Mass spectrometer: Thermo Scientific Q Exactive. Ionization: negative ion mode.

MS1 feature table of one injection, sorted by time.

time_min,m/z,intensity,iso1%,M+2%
2.54,213.040,7.1e5,-,-
2.55,511.292,7.4e5,-,-
2.55,171.030,8.6e5,-,-
2.55,342.164,7.6e5,-,-
2.56,145.051,8.1e5,-,-
2.57,443.301,8.7e5,-,-
2.57,225.150,8.1e5,-,-
2.57,387.130,7.8e5,-,-
2.57,215.129,7.7e5,-,-
2.58,413.196,8.4e5,-,-
2.58,253.072,8.3e5,-,-
2.58,545.296,7.9e5,-,-
2.58,557.296,8.3e5,-,-
2.59,287.078,6.9e5,-,-
2.59,374.155,7.0e5,-,-
2.60,331.104,8.6e5,-,-
2.60,587.380,7.0e5,-,-
2.61,193.087,6.0e5,-,-
2.61,288.153,8.7e5,-,-
2.61,227.202,7.8e5,-,-
2.62,436.181,8.4e5,-,-
2.62,432.233,7.9e5,-,-
2.62,217.108,7.2e5,-,-
2.63,447.188,8.6e5,-,-
2.63,529.302,8.5e5,-,-
2.63,446.202,8.0e5,-,-
2.63,418.052,7.2e5,-,-
2.63,441.287,7.1e5,-,-
2.63,420.187,6.6e5,-,-
2.64,286.138,8.1e5,-,-
2.64,433.067,7.1e5,-,-
2.64,545.297,6.2e5,-,-
2.64,344.143,6.1e5,-,-
2.64,111.009,6.0e5,-,-
2.65,109.066,8.6e5,-,-
2.65,449.043,7.4e5,-,-
2.65,235.098,6.3e5,-,-
2.65,256.127,5.6e5,-,-
2.65,420.150,6.1e5,-,-
2.65,274.101,6.0e5,-,-
2.66,346.159,8.6e5,-,-
2.66,499.219,8.0e5,-,-
2.66,390.140,7.9e5,-,-
2.66,111.082,7.7e5,-,-
2.66,357.014,7.2e5,-,-
2.66,155.035,6.4e5,-,-
2.66,573.401,6.1e5,-,-
2.66,125.024,5.6e5,-,-
2.66,405.287,8.5e5,-,-
2.66,181.087,8.4e5,-,-
2.66,434.166,8.1e5,-,-
2.66,390.547,7.2e5,-,-
2.66,302.169,7.1e5,-,-
2.66,223.098,6.5e5,-,-
2.66,71.014,6.0e5,-,-
2.67,383.280,8.1e5,-,-
2.67,228.132,7.0e5,-,-
2.67,545.369,7.9e5,-,-
2.68,386.191,6.7e5,-,-
2.68,209.118,6.5e5,-,-
2.68,135.082,6.2e5,-,-
2.68,342.164,5.5e5,-,-
2.68,388.171,8.2e5,-,-
2.69,364.126,8.6e5,-,-
2.69,388.207,7.5e5,-,-
2.69,308.099,6.3e5,-,-
2.69,291.145,6.0e5,-,-
2.69,449.204,7.1e5,-,-
2.69,243.036,4.9e5,-,-
2.70,97.029,8.2e5,-,-
2.70,372.211,7.3e5,-,-
2.70,121.066,7.2e5,-,-
2.70,320.099,6.0e5,-,-
2.70,475.292,4.9e5,-,-
2.70,242.038,8.6e5,-,-
2.70,397.259,6.2e5,-,-
2.70,533.297,5.5e5,-,-
2.70,431.264,5.5e5,-,-
2.71,407.148,8.1e5,-,-
2.71,200.101,7.9e5,-,-
2.71,421.164,7.3e5,-,-
2.71,344.143,7.3e5,-,-
2.71,349.141,6.7e5,-,-
2.71,256.091,5.1e5,-,-
2.71,349.106,8.2e5,-,-
2.71,265.075,8.0e5,-,-
2.71,380.033,7.1e5,-,-
2.71,355.249,7.1e5,-,-
2.71,283.192,6.8e5,-,-
2.71,365.101,5.6e5,-,-
2.71,395.148,5.4e5,-,-
2.71,334.114,5.4e5,-,-
2.72,379.198,8.5e5,-,-
2.72,407.184,7.4e5,-,-
2.72,381.132,6.4e5,-,-
2.72,355.010,8.0e5,-,-
2.72,409.163,7.2e5,-,-
2.72,437.159,6.4e5,-,-
2.72,377.218,5.4e5,-,-
2.73,423.179,8.2e5,-,-
